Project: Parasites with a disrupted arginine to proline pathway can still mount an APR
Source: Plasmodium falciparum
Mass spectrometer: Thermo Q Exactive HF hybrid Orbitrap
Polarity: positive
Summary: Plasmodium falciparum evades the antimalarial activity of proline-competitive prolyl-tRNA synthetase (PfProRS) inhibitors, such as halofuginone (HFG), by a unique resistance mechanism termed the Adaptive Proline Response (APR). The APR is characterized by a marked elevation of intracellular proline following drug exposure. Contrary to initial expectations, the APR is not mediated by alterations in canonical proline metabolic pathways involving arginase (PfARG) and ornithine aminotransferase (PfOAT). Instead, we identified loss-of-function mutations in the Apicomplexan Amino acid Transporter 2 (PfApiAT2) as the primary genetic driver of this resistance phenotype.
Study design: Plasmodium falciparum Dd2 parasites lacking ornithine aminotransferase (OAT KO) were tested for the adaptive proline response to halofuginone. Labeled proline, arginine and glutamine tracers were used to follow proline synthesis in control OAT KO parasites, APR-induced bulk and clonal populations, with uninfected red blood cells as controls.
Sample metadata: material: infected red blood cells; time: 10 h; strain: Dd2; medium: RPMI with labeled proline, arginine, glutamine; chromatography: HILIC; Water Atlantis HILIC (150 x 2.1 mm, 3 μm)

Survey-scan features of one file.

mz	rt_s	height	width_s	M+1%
102.128	267	4.8e5	1	-
250.987	268	1.2e6	2	-
177.043	268	5.6e5	5	-
216.085	269	9.2e5	16	-
118.065	269	6.8e5	2	-
141.000	269	6.0e5	3	-
102.128	269	4.3e5	4	-
130.159	270	1.8e6	8	-
158.027	271	1.8e6	2	-
141.000	271	6.4e5	3	-
100.075	271	2.4e6	3	-
250.987	271	1.2e6	7	-
114.091	271	5.0e5	3	-
118.065	272	7.5e5	3	-
216.085	272	9.3e5	5	-
202.216	272	6.7e5	15	-
102.128	272	4.5e5	1	-
125.090	273	9.8e5	2	-
186.224	273	9.0e5	1	-
102.128	273	4.9e5	2	-
118.065	273	7.6e5	2	-
114.091	274	4.9e5	5	-
118.065	274	8.3e5	1	-
125.090	275	9.6e5	1	-
141.000	275	6.8e5	3	-
158.027	275	1.7e6	1	-
186.217	275	3.8e5	5	-
250.987	276	1.1e6	2	-
141.000	276	6.2e5	1	-
118.065	276	9.0e5	2	-
100.075	276	2.6e6	5	-
158.027	277	2.1e6	2	-
216.085	277	1.2e6	3	-
125.090	277	9.4e5	3	-
186.217	277	3.9e5	5	-
130.159	277	2.8e6	1	-
196.169	277	2.3e6	3	-
118.065	277	8.1e5	1	-
198.185	277	3.1e6	1	-
195.088	277	7.5e5	18	-
152.107	277	4.3e5	5	10
114.091	278	4.3e5	1	-
202.216	279	9.8e5	8	-
158.027	279	2.2e6	2	7
139.050	279	1.6e6	1	-
216.085	279	1.1e6	2	-
74.096	279	3.5e5	8	-
100.075	280	2.4e6	2	-
550.628	280	1.3e6	3	42
118.065	280	9.5e5	5	-
125.090	280	8.4e5	9	-
141.000	280	7.7e5	4	-
114.091	280	3.9e5	14	-
522.596	281	7.2e5	2	43
100.075	281	2.5e6	3	-
196.169	281	2.3e6	9	-
216.085	282	1.3e6	2	-
139.050	283	2.3e6	3	8
215.093	283	3.2e6	52	-
158.027	283	2.5e6	7	-
141.000	283	7.9e5	3	-
139.050	284	2.1e6	1	-
186.216	284	7.9e5	6	-
599.502	284	6.3e5	4	-
601.518	284	1.6e6	4	43
603.534	284	2.1e6	5	48
202.216	284	1.2e6	5	-
573.487	284	3.5e5	4	33
186.225	285	4.4e5	8	-
575.502	286	1.1e6	4	40
202.216	286	1.6e6	1	-
244.263	286	1.3e6	9	-
326.377	286	1.0e6	2	-
313.273	286	8.1e5	8	-
577.518	287	1.5e6	5	44
216.085	287	1.3e6	5	-
118.065	287	9.5e5	7	-
158.027	287	2.3e6	3	-
186.217	287	8.0e5	10	-
242.284	288	2.4e6	2	15
298.346	288	1.4e6	3	19
118.065	289	8.7e5	3	-
270.315	290	7.1e5	3	19
256.299	290	3.8e5	3	22
141.000	290	7.7e5	2	-
286.273	290	5.2e5	13	-
358.331	290	4.9e5	9	-
197.173	290	3.6e5	42	-
100.075	291	2.5e6	4	-
196.169	291	2.4e6	3	-
330.299	291	1.6e6	11	-
374.341	291	4.6e5	2	28
80.948	291	3.4e5	23	-
239.148	291	1.1e6	9	-
158.027	292	2.4e6	2	-
141.000	292	7.8e5	4	-
216.085	292	1.2e6	5	-
202.216	293	2.8e6	7	12
228.268	293	4.0e5	5	-
300.289	293	2.1e6	3	21
272.294	293	7.1e5	12	-
187.219	293	6.5e5	3	16
368.424	293	5.9e5	3	33
86.096	293	4.3e5	3	-
108.081	293	3.5e5	19	-
346.309	293	1.3e6	3	28
158.027	294	2.0e6	2	-
358.367	295	8.9e5	2	20
304.284	295	7.3e5	10	-
102.128	295	5.9e5	15	-
332.315	295	4.0e5	14	22
187.144	295	9.3e5	12	-
146.980	295	4.6e5	9	-
198.185	295	3.2e6	2	-
244.263	295	2.7e6	7	16
497.059	295	6.3e5	31	-
284.330	295	4.1e5	9	-
144.982	296	9.9e5	9	-
187.144	296	9.5e5	4	-
198.128	296	6.0e5	2	14
168.065	296	5.7e5	3	-
72.071	296	4.1e5	9	-
164.056	296	3.7e5	6	-
74.096	296	3.6e5	13	-
141.000	297	6.2e5	3	-
182.190	297	5.6e5	9	14
198.185	297	3.0e6	13	-
158.027	297	1.8e6	4	-
216.085	297	9.6e5	10	-
100.075	297	2.4e6	7	-
118.065	297	7.7e5	3	-
146.980	297	5.0e5	1	-
168.065	298	5.9e5	3	-
150.055	298	3.6e5	7	15
118.065	298	7.5e5	4	-
145.097	298	4.4e5	11	-
144.982	299	1.6e6	4	4
177.043	299	6.6e5	27	-
141.000	299	5.7e5	2	-
187.225	299	1.5e6	1	-
168.065	299	3.7e5	2	-
179.040	300	6.2e5	60	-
165.113	300	5.9e5	3	-
158.096	300	4.7e5	2	13
158.027	300	1.6e6	1	7
102.128	300	5.8e5	4	-
74.096	300	3.4e5	2	-
141.000	300	6.3e5	3	-
122.097	301	3.5e5	3	-
165.113	301	6.5e5	1	-
100.075	301	2.1e6	8	-
187.144	302	6.8e5	5	-
177.043	302	7.0e5	4	-
122.097	302	4.9e5	2	-
138.043	302	4.2e5	6	-
158.027	303	1.6e6	2	-
141.000	303	5.9e5	1	-
177.043	303	6.8e5	2	-
102.128	303	6.6e5	4	8
118.065	303	6.6e5	3	-
165.113	304	9.3e5	5	-
446.053	304	1.3e6	31	-
179.040	304	7.4e5	10	-
285.046	304	6.7e5	32	-
501.053	304	5.8e5	33	-
450.047	304	3.4e5	22	-
499.056	304	8.1e5	33	-
102.128	305	6.7e5	2	-
141.000	305	5.0e5	1	-
177.043	305	6.1e5	2	-
165.113	305	1.0e6	2	-
108.081	305	4.4e5	7	-
74.096	305	3.5e5	6	-
143.118	307	1.5e6	5	8
711.068	307	1.0e6	22	-
102.128	307	6.2e5	2	-
336.052	307	1.0e6	21	-
177.043	307	6.8e5	2	-
122.097	307	7.2e5	5	-
130.159	307	4.2e5	1	-
338.049	307	2.0e6	22	-
143.118	307	1.6e6	1	8
448.050	307	8.1e5	22	-
717.059	307	5.7e5	21	-
391.052	307	5.0e5	22	-
393.049	307	4.7e5	30	-
442.059	307	4.3e5	21	-
283.049	307	4.3e5	21	-
287.043	307	4.1e5	32	-
713.065	308	1.2e6	22	-
715.062	308	1.0e6	31	-
709.071	308	5.3e5	21	-
158.027	308	1.3e6	1	-
102.128	308	5.5e5	1	-
137.045	308	1.8e6	2	-
143.118	309	1.5e6	2	-
122.097	309	7.2e5	2	-
100.075	309	1.9e6	1	-
340.046	309	1.6e6	22	-
444.056	309	1.1e6	31	-
342.043	309	7.3e5	21	-
177.043	309	7.0e5	5	-
108.081	309	3.8e5	5	-
141.000	310	4.9e5	8	-
158.027	310	1.3e6	4	-
143.118	311	1.2e6	2	-
718.536	312	4.1e5	3	43
720.553	312	3.6e5	3	39
101.071	312	4.9e5	3	-
692.521	313	1.0e6	3	43
690.505	313	5.1e5	3	41
792.573	313	3.0e6	3	-
625.517	313	2.0e6	3	47
623.502	313	7.0e5	3	41
651.533	313	5.3e5	3	-
340.292	313	3.4e5	3	8
788.541	314	9.5e5	3	48
790.557	314	2.1e6	3	45
775.546	314	1.7e6	3	37
627.533	314	1.6e6	3	42
339.288	314	1.6e6	3	-
793.576	314	1.4e6	3	-
549.487	314	1.4e6	3	35
591.534	314	1.2e6	3	40
589.518	314	9.8e5	3	46
597.487	314	9.0e5	3	44
773.531	314	8.0e5	3	47
771.514	314	6.7e5	3	51
261.036	314	6.1e5	2	-
173.021	314	5.4e5	2	-
653.549	314	5.1e5	3	48
101.071	314	5.0e5	2	-
98.984	314	4.6e5	3	-
74.096	314	4.5e5	6	-
777.563	314	4.3e5	3	56
629.550	314	3.8e5	3	50
573.487	314	1.8e6	3	45
749.530	314	1.7e6	3	47
764.541	314	1.5e6	3	43
449.148	314	9.4e5	2	21
794.590	314	7.5e5	3	51
165.113	314	7.0e5	7	-
493.388	314	6.9e5	3	31
563.502	314	6.8e5	3	44
466.174	314	6.7e5	3	25
747.516	314	6.3e5	3	51
467.372	314	6.2e5	3	29
337.273	314	4.3e5	3	-
762.525	314	4.3e5	3	34
313.273	314	3.4e5	3	21
268.103	315	5.7e5	6	-
100.075	315	2.2e6	1	-
186.221	316	1.6e6	3	-
102.128	316	4.4e5	2	-
137.046	316	1.6e6	8	-
616.175	316	8.1e5	25	39
505.389	316	4.0e5	4	50
100.075	317	2.6e6	1	-
283.174	317	4.3e5	6	16
186.221	317	1.5e6	9	-
300.201	317	5.7e5	6	13
250.987	317	9.3e5	4	-
158.027	318	1.8e6	4	-
100.075	318	2.6e6	3	-
102.128	318	5.8e5	3	-
250.987	319	1.1e6	1	-
195.088	319	7.8e5	4	-
216.085	319	9.9e5	9	-
158.027	320	1.7e6	3	-
269.976	321	4.2e5	12	-
279.093	322	1.1e6	11	-
165.113	322	4.0e5	17	-
250.987	322	1.3e6	4	-
158.027	324	1.8e6	2	-
250.987	324	1.3e6	1	-
216.085	325	9.8e5	5	-
250.987	325	1.4e6	1	-
527.402	325	5.2e5	4	66
197.173	325	3.8e5	5	-
158.027	326	1.9e6	2	-
216.085	326	1.0e6	6	-
141.000	326	6.5e5	12	-
250.987	326	1.6e6	1	-
186.221	326	1.0e6	2	-
80.948	326	3.4e5	12	-
158.027	327	1.9e6	4	-
118.065	328	7.5e5	23	-
100.075	328	2.9e6	2	-
250.987	328	1.6e6	2	-
141.958	329	5.1e5	6	-
172.956	329	4.6e5	6	-
98.512	329	3.8e5	2	-
195.087	329	1.0e6	11	-
172.133	329	9.9e5	11	10
284.098	329	7.8e5	5	11
152.056	329	6.8e5	5	-
196.169	331	2.8e6	39	14
250.987	331	1.7e6	2	2
296.045	331	4.5e5	7	6
153.077	331	3.5e5	18	-
74.096	331	1.1e6	20	-
102.128	331	6.7e5	13	-
182.985	331	6.0e5	6	-
100.075	331	2.9e6	6	-
195.087	331	1.0e6	3	-
216.085	332	9.3e5	2	-
549.415	333	5.4e5	4	67
776.556	333	2.1e6	3	52
774.540	333	9.1e5	3	51
780.588	334	2.3e6	3	-
186.221	334	6.3e5	4	-
195.087	334	8.2e5	1	-
781.591	335	1.2e6	3	24
216.085	335	9.2e5	3	-
102.128	335	5.3e5	2	-
750.541	335	3.2e6	4	48
196.169	335	2.8e6	2	-
100.075	335	2.7e6	4	-
778.572	335	2.0e6	4	51
158.027	335	1.7e6	6	-
748.525	335	1.4e6	3	48
153.053	336	4.1e5	4	5
100.076	336	2.6e6	1	-
725.529	336	1.7e6	3	24
153.060	336	1.2e6	3	-
172.133	336	8.2e5	4	-
790.536	336	7.9e5	3	49
344.227	337	8.8e5	6	16
174.038	337	3.8e5	2	7
794.567	337	1.5e6	3	52
792.552	337	1.4e6	3	49
216.085	337	9.1e5	5	-
196.169	337	2.7e6	6	-
102.128	337	5.7e5	6	-
764.520	338	3.0e6	3	49
754.572	338	4.9e5	3	50
728.557	338	4.3e5	3	46
174.038	338	4.3e5	3	-
762.504	338	3.6e5	4	46
730.573	338	4.9e5	3	53
136.062	338	4.3e5	1	-
754.536	338	3.6e5	4	61
742.528	338	7.1e5	2	-
158.027	339	1.6e6	1	-
153.060	339	5.2e5	2	-
726.542	339	4.5e5	4	47
100.075	340	2.5e6	4	-
702.541	340	8.0e5	3	41
770.567	340	5.7e5	3	52
186.221	341	4.1e5	3	-
136.062	341	1.6e6	4	4
118.065	341	6.2e5	1	-
571.428	341	5.0e5	3	61
124.087	341	2.7e6	3	-
195.087	341	7.4e5	3	-
100.076	342	2.4e6	1	-
79.836	342	4.4e5	1	-
216.085	342	9.0e5	2	-
732.552	342	1.0e6	3	49
730.536	342	5.8e5	3	46
79.836	343	7.3e5	2	-
79.836	343	4.4e5	3	-
577.518	343	4.3e5	3	40
158.027	344	1.5e6	4	-
704.521	345	1.4e6	3	44
702.505	345	3.9e5	4	48
102.128	345	4.9e5	3	-
152.056	345	4.5e5	5	-
100.075	346	2.5e6	3	-
197.173	346	3.5e5	2	-
688.489	346	7.1e5	3	40
102.128	346	5.2e5	1	-
686.473	346	3.7e5	3	38
368.424	346	2.7e6	6	28
692.522	346	1.1e6	3	42
124.087	347	2.7e6	4	-
339.288	347	5.6e5	3	23
662.474	347	4.3e5	3	-
186.221	348	4.2e5	4	-
332.330	348	8.7e5	3	25
158.027	348	1.5e6	3	-
124.087	349	2.7e6	11	-
788.541	349	2.0e6	4	45
790.557	349	1.2e6	5	43
786.526	349	7.2e5	4	50
593.441	349	4.7e5	3	71
358.367	349	2.7e6	4	25
279.093	349	1.0e6	19	-
102.128	349	5.8e5	4	-
340.393	350	5.2e5	7	25
100.076	350	2.5e6	1	-
196.169	350	2.9e6	9	13
762.526	351	8.6e5	4	51
299.161	351	4.1e5	4	15
732.552	351	1.2e6	3	42
216.085	351	1.0e6	7	-
304.299	351	7.9e5	3	24
242.284	351	4.3e5	4	18
182.985	352	6.1e5	9	-
216.085	352	1.0e6	5	-
